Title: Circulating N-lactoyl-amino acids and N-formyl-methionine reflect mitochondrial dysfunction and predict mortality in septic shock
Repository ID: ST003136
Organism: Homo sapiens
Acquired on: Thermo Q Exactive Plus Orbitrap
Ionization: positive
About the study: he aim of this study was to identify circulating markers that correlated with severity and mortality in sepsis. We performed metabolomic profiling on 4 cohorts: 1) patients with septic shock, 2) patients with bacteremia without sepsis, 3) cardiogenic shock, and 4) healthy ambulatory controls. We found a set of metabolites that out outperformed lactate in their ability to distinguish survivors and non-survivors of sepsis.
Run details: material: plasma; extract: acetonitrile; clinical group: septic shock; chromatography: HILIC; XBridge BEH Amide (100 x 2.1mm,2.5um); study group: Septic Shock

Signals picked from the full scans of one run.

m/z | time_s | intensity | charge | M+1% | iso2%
765.061 | 354 | 1.8e6 | - | - | -
441.094 | 354 | 1.5e6 | - | - | -
707.019 | 354 | 1.5e6 | - | - | -
687.103 | 354 | 1.1e6 | - | - | -
191.040 | 355 | 3.9e7 | 1 | 6 | -
169.058 | 355 | 2.5e7 | 1 | 6 | -
147.076 | 355 | 1.4e7 | 1 | 7 | -
355.046 | 355 | 1.4e7 | 1 | 8 | -
273.043 | 355 | 1.1e7 | 1 | 7 | -
130.050 | 355 | 8.8e6 | 1 | 7 | -
437.049 | 355 | 6.7e6 | 1 | 14 | -
519.052 | 355 | 6.6e6 | 1 | 14 | -
601.055 | 355 | 6.0e6 | 1 | 19 | -
295.025 | 355 | 3.5e6 | - | - | -
683.058 | 355 | 2.9e6 | - | - | -
104.989 | 355 | 2.9e6 | - | - | -
213.022 | 355 | 2.3e6 | - | - | -
379.007 | 355 | 2.2e6 | - | - | -
461.010 | 355 | 1.9e6 | - | - | -
570.012 | 355 | 1.7e6 | - | - | -
152.032 | 355 | 1.7e6 | - | - | -
625.016 | 355 | 1.6e6 | - | - | -
84.044 | 355 | 1.5e6 | - | - | -
529.010 | 355 | 1.4e6 | - | - | -
611.014 | 355 | 1.4e6 | - | - | -
581.992 | 355 | 1.2e6 | - | - | -
543.013 | 355 | 1.2e6 | - | - | -
178.059 | 357 | 3.4e6 | - | - | -
200.041 | 357 | 3.1e6 | 1 | 11 | -
156.077 | 357 | 3.1e6 | - | - | -
282.043 | 357 | 1.2e6 | - | - | -
153.024 | 358 | 9.0e6 | - | - | -
317.030 | 358 | 3.5e6 | - | - | -
399.033 | 358 | 1.3e6 | - | - | -
563.039 | 358 | 1.1e6 | - | - | -
105.996 | 359 | 9.7e6 | - | - | -
150.014 | 359 | 2.2e6 | - | - | -
235.027 | 359 | 1.9e6 | - | - | -
109.060 | 359 | 1.4e6 | - | - | -
146.019 | 361 | 1.4e7 | - | - | -
104.107 | 361 | 3.7e6 | - | - | -
280.092 | 361 | 2.2e6 | - | - | -
177.025 | 361 | 2.1e6 | - | - | -
767.937 | 361 | 1.4e6 | - | - | -
362.095 | 361 | 1.1e6 | - | - | -
146.118 | 362 | 2.0e6 | - | - | -
104.989 | 363 | 2.1e6 | - | - | -
261.046 | 363 | 1.1e6 | - | - | -
144.985 | 364 | 4.1e6 | - | - | -
316.921 | 364 | 3.5e6 | - | - | -
128.953 | 365 | 1.3e8 | 1 | 1 | 1
250.949 | 365 | 1.2e7 | 1 | 3 | -
332.952 | 365 | 5.9e6 | - | - | -
398.924 | 365 | 3.4e6 | - | - | -
210.956 | 365 | 3.3e6 | - | - | -
227.991 | 365 | 2.6e6 | - | - | -
192.024 | 365 | 1.1e6 | - | - | -
220.067 | 366 | 1.8e6 | - | - | -
198.085 | 366 | 1.6e6 | - | - | -
160.133 | 367 | 3.0e6 | - | - | -
414.955 | 367 | 2.8e6 | - | - | -
644.932 | 369 | 5.3e6 | - | - | -
496.958 | 369 | 3.5e6 | - | - | -
376.942 | 369 | 2.1e6 | - | - | -
603.931 | 369 | 1.9e6 | - | - | -
458.945 | 369 | 1.9e6 | 1 | 11 | -
685.934 | 369 | 1.8e6 | - | - | -
498.468 | 369 | 1.7e6 | 2 | 32 | -
919.963 | 369 | 1.5e6 | - | - | -
960.964 | 369 | 1.1e6 | - | - | -
785.981 | 370 | 2.2e6 | - | - | -
580.472 | 370 | 1.9e6 | 2 | 40 | -
744.477 | 370 | 1.5e6 | 2 | 46 | -
785.479 | 370 | 1.1e6 | - | - | -
592.452 | 370 | 1.1e6 | 2 | 37 | -
292.959 | 372 | 6.5e7 | 1 | 5 | 1
497.967 | 372 | 7.2e6 | - | - | -
144.985 | 372 | 4.3e6 | - | - | -
726.935 | 372 | 4.2e6 | 1 | 16 | -
591.951 | 372 | 3.6e6 | 1 | 11 | -
516.987 | 372 | 3.5e6 | 1 | 19 | -
550.949 | 372 | 3.4e6 | - | - | -
743.975 | 372 | 3.4e6 | 1 | 20 | -
714.955 | 372 | 2.9e6 | 1 | 18 | -
390.994 | 372 | 2.6e6 | 1 | 9 | -
472.997 | 372 | 2.4e6 | - | - | -
540.948 | 372 | 2.1e6 | 1 | 13 | -
539.470 | 372 | 2.0e6 | - | - | -
622.951 | 372 | 2.0e6 | 1 | 16 | -
268.979 | 372 | 1.7e6 | - | - | -
855.000 | 372 | 1.6e6 | - | - | -
878.961 | 372 | 1.5e6 | - | - | -
662.475 | 372 | 1.5e6 | - | - | -
621.473 | 372 | 1.4e6 | - | - | -
896.002 | 372 | 1.3e6 | 1 | 22 | -
849.940 | 372 | 1.2e6 | - | - | -
826.481 | 372 | 1.2e6 | - | - | -
674.456 | 372 | 1.2e6 | - | - | -
660.964 | 372 | 1.1e6 | - | - | -
620.971 | 373 | 2.4e7 | 1 | 14 | 2
526.988 | 373 | 1.1e7 | 2 | 32 | -
567.989 | 373 | 1.1e7 | 1 | 10 | -
608.991 | 373 | 7.3e6 | 1 | 11 | -
579.970 | 373 | 6.6e6 | 1 | 12 | -
271.002 | 373 | 6.5e6 | 1 | 7 | -
866.981 | 373 | 6.4e6 | 1 | 23 | 4
649.992 | 373 | 5.4e6 | 1 | 15 | -
690.994 | 373 | 4.5e6 | - | - | -
568.491 | 373 | 3.4e6 | 1 | 6 | -
948.984 | 373 | 3.4e6 | - | - | -
104.996 | 373 | 2.8e6 | - | - | -
609.493 | 373 | 2.4e6 | - | - | -
907.982 | 373 | 1.7e6 | - | - | -
720.015 | 373 | 1.5e6 | 2 | 44 | -
75.444 | 373 | 1.1e6 | - | - | -
374.962 | 374 | 3.7e7 | 1 | 8 | -
538.968 | 374 | 3.3e7 | 1 | 11 | 2
456.965 | 374 | 2.7e7 | 1 | 9 | 3
702.974 | 374 | 1.6e7 | 1 | 17 | 4
784.977 | 374 | 1.2e7 | - | - | -
562.930 | 374 | 4.5e6 | - | - | -
661.973 | 374 | 4.2e6 | - | - | -
509.948 | 374 | 4.0e6 | - | - | -
485.986 | 374 | 3.9e6 | - | - | -
808.938 | 374 | 3.2e6 | 1 | 18 | -
673.954 | 374 | 3.1e6 | 1 | 14 | -
772.997 | 374 | 2.7e6 | 2 | 49 | -
468.946 | 374 | 2.6e6 | - | - | -
890.942 | 374 | 2.4e6 | - | - | -
813.999 | 374 | 2.3e6 | 1 | 19 | -
755.957 | 374 | 2.1e6 | - | - | -
796.958 | 374 | 1.8e6 | 2 | 59 | -
837.960 | 374 | 1.6e6 | 1 | 17 | -
704.953 | 374 | 1.3e6 | 1 | 27 | -
802.018 | 374 | 1.3e6 | - | - | -
732.497 | 374 | 1.2e6 | - | - | -
486.488 | 374 | 1.1e6 | - | - | -
226.988 | 375 | 6.2e7 | - | - | -
480.927 | 375 | 4.3e6 | 1 | 9 | -
632.952 | 375 | 3.5e6 | 1 | 10 | -
578.961 | 375 | 2.5e6 | - | - | -
521.928 | 375 | 1.8e6 | - | - | -
270.977 | 375 | 1.4e6 | - | - | -
104.997 | 375 | 1.2e6 | - | - | -
128.949 | 377 | 1.2e6 | - | - | -
178.059 | 378 | 1.4e7 | - | - | -
203.053 | 378 | 1.4e7 | 1 | 6 | -
234.918 | 378 | 4.0e6 | - | - | -
168.946 | 378 | 3.2e6 | - | - | -
274.910 | 378 | 1.6e6 | - | - | -
244.079 | 378 | 1.4e6 | - | - | -
381.013 | 379 | 9.6e6 | 1 | 22 | 12
365.105 | 379 | 5.0e6 | 1 | 14 | -
169.058 | 379 | 3.5e6 | 1 | 6 | -
421.005 | 379 | 2.3e6 | 1 | 21 | 11
198.085 | 379 | 1.4e6 | 1 | 7 | -
464.996 | 379 | 1.3e6 | 1 | 24 | -
463.016 | 379 | 1.2e6 | - | - | -
315.068 | 380 | 1.1e8 | 1 | 21 | 13
337.049 | 380 | 5.9e7 | 1 | 20 | 12
359.031 | 380 | 2.6e7 | 1 | 21 | 13
651.109 | 380 | 3.6e6 | 1 | 46 | 39
629.127 | 380 | 3.5e6 | 1 | 45 | 38
673.091 | 380 | 2.5e6 | 1 | 50 | 35
293.098 | 380 | 2.1e6 | 1 | 12 | -
695.073 | 380 | 1.5e6 | 1 | 56 | 35
443.013 | 380 | 1.4e6 | 1 | 25 | 14
147.076 | 381 | 3.1e6 | - | - | -
156.077 | 382 | 3.0e7 | 1 | 0 | -
377.146 | 382 | 1.1e7 | - | - | -
157.080 | 382 | 2.0e6 | 1 | 2 | 24
376.142 | 382 | 1.5e6 | - | - | -
110.071 | 384 | 4.6e6 | 1 | 5 | -
234.918 | 384 | 2.0e6 | - | - | -
393.119 | 390 | 2.5e6 | - | - | -
276.119 | 392 | 7.0e6 | 1 | 11 | 1
298.053 | 392 | 2.3e6 | 1 | 8 | 9
372.190 | 392 | 2.1e6 | - | - | -
164.921 | 392 | 2.0e6 | - | - | -
293.098 | 393 | 1.4e8 | 1 | 11 | -
235.092 | 393 | 2.9e7 | 1 | 9 | 1
142.939 | 393 | 4.5e6 | - | - | -
249.108 | 393 | 4.1e6 | 1 | 9 | -
160.060 | 393 | 2.6e6 | - | - | -
262.888 | 393 | 2.2e6 | - | - | -
132.066 | 393 | 1.2e6 | - | - | -
229.118 | 396 | 8.5e6 | 1 | 11 | 1
147.076 | 396 | 5.9e6 | 1 | 6 | -
130.050 | 396 | 4.0e6 | 1 | 6 | -
118.086 | 396 | 1.5e6 | 1 | 6 | -
191.103 | 396 | 1.2e6 | 1 | 6 | -
156.077 | 397 | 2.2e7 | 1 | 7 | -
110.071 | 397 | 3.3e6 | 1 | 5 | -
170.092 | 397 | 2.5e6 | - | - | -
189.087 | 399 | 1.4e7 | 1 | 8 | -
187.071 | 399 | 4.2e6 | 1 | 5 | -
315.061 | 399 | 2.1e6 | - | - | -
131.082 | 399 | 1.6e6 | - | - | -
129.066 | 399 | 1.4e6 | - | - | -
159.076 | 399 | 1.3e6 | - | - | -
315.099 | 399 | 1.2e6 | - | - | -
143.082 | 399 | 1.1e6 | - | - | -
102.055 | 400 | 3.7e6 | 1 | 4 | -
293.266 | 400 | 1.5e6 | - | - | -
915.226 | 402 | 2.9e6 | 1 | 45 | 8
114.055 | 402 | 2.2e6 | - | - | -
351.151 | 402 | 1.6e6 | - | - | -
88.039 | 402 | 1.2e6 | - | - | -
86.060 | 402 | 1.2e6 | - | - | -
293.098 | 403 | 2.0e9 | 1 | 11 | 2
331.045 | 403 | 3.1e8 | 1 | 11 | 2
623.135 | 403 | 4.7e7 | 1 | 23 | 7
661.082 | 403 | 3.6e7 | 1 | 23 | 5
160.060 | 403 | 3.4e7 | 1 | 6 | 1
132.066 | 403 | 1.4e7 | 1 | 5 | -
496.063 | 403 | 1.1e7 | 2 | 44 | -
247.092 | 403 | 8.6e6 | 1 | 10 | -
391.066 | 403 | 7.2e6 | 1 | 10 | -
335.038 | 403 | 6.5e6 | 1 | 7 | -
953.173 | 403 | 3.7e6 | 1 | 27 | -
186.539 | 403 | 3.4e6 | - | - | -
166.026 | 403 | 1.5e6 | - | - | -
645.118 | 403 | 1.3e6 | 1 | 24 | -
73.273 | 403 | 1.3e6 | - | - | -
331.547 | 403 | 1.3e6 | - | - | -
665.075 | 403 | 1.2e6 | - | - | -
372.071 | 404 | 1.7e7 | 1 | 13 | -
991.119 | 404 | 1.6e6 | 1 | 20 | -
349.054 | 404 | 1.4e6 | - | - | -
353.027 | 405 | 4.7e6 | 1 | 12 | -
315.080 | 407 | 2.4e8 | 1 | 11 | 2
331.053 | 414 | 6.6e6 | 1 | 12 | -
346.009 | 414 | 2.9e6 | - | - | -
337.171 | 415 | 1.3e6 | 1 | 12 | -
118.086 | 418 | 1.5e6 | - | - | -
130.050 | 418 | 1.3e6 | - | - | -
118.086 | 425 | 1.6e6 | - | - | -
170.092 | 426 | 1.2e6 | - | - | -
156.077 | 429 | 6.7e6 | - | - | -
241.031 | 429 | 5.0e6 | 1 | 6 | 8
147.076 | 429 | 2.4e6 | - | - | -
130.050 | 429 | 1.7e6 | 1 | 6 | -
110.071 | 432 | 1.1e6 | - | - | -
203.151 | 454 | 2.1e7 | 1 | 9 | -
122.081 | 475 | 1.5e6 | - | - | -
142.948 | 475 | 1.2e6 | - | - | -
189.135 | 478 | 5.2e6 | 1 | 7 | -
205.155 | 481 | 1.5e6 | - | - | -
130.098 | 483 | 2.1e6 | 1 | 6 | -
197.101 | 483 | 1.1e6 | 1 | 7 | -
127.098 | 483 | 1.1e6 | 1 | 6 | -
175.119 | 487 | 1.3e8 | 1 | 7 | -
176.116 | 487 | 1.9e6 | 1 | 6 | 2
118.086 | 487 | 1.5e6 | - | - | -
84.081 | 488 | 3.8e6 | 1 | 6 | -
161.128 | 491 | 1.9e7 | 1 | 8 | -
169.095 | 491 | 2.5e6 | 1 | 6 | -
147.113 | 492 | 3.3e7 | 1 | 0 | -
189.160 | 492 | 1.5e7 | 1 | 9 | -
130.086 | 492 | 1.5e7 | - | - | -
133.097 | 492 | 9.4e6 | 1 | 0 | -
116.071 | 492 | 9.0e6 | 1 | 0 | -
84.081 | 492 | 4.4e6 | 1 | 6 | -
148.116 | 492 | 2.2e6 | 1 | 2 | -
115.087 | 492 | 2.2e6 | - | - | -
102.091 | 492 | 1.3e6 | 1 | 4 | -
191.077 | 492 | 1.2e6 | 1 | 7 | -
175.144 | 516 | 9.6e6 | 1 | 9 | -
122.081 | 533 | 1.4e6 | - | - | -
315.080 | 546 | 2.0e7 | - | - | -
346.009 | 546 | 4.5e6 | 1 | 11 | 2
293.098 | 546 | 4.3e6 | - | - | -
316.084 | 552 | 2.2e6 | - | - | -
235.093 | 552 | 1.3e6 | - | - | -
156.077 | 590 | 1.3e6 | - | - | -
118.086 | 635 | 1.4e6 | - | - | -
118.086 | 655 | 1.5e6 | - | - | -
118.086 | 701 | 1.4e6 | - | - | -
118.086 | 742 | 1.2e6 | - | - | -
118.086 | 778 | 1.1e6 | - | - | -
118.086 | 795 | 1.2e6 | - | - | -
239.001 | 841 | 1.5e6 | - | - | -
208.991 | 841 | 1.1e6 | 1 | 1 | 1
118.086 | 847 | 1.3e6 | - | - | -
122.081 | 856 | 1.7e6 | 1 | 5 | 1
276.196 | 856 | 1.5e6 | 1 | 17 | -
256.300 | 884 | 3.8e6 | 1 | 18 | 1
315.080 | 889 | 5.4e6 | 1 | 12 | -
293.098 | 889 | 1.5e6 | - | - | -
130.159 | 906 | 3.0e6 | 1 | 9 | -
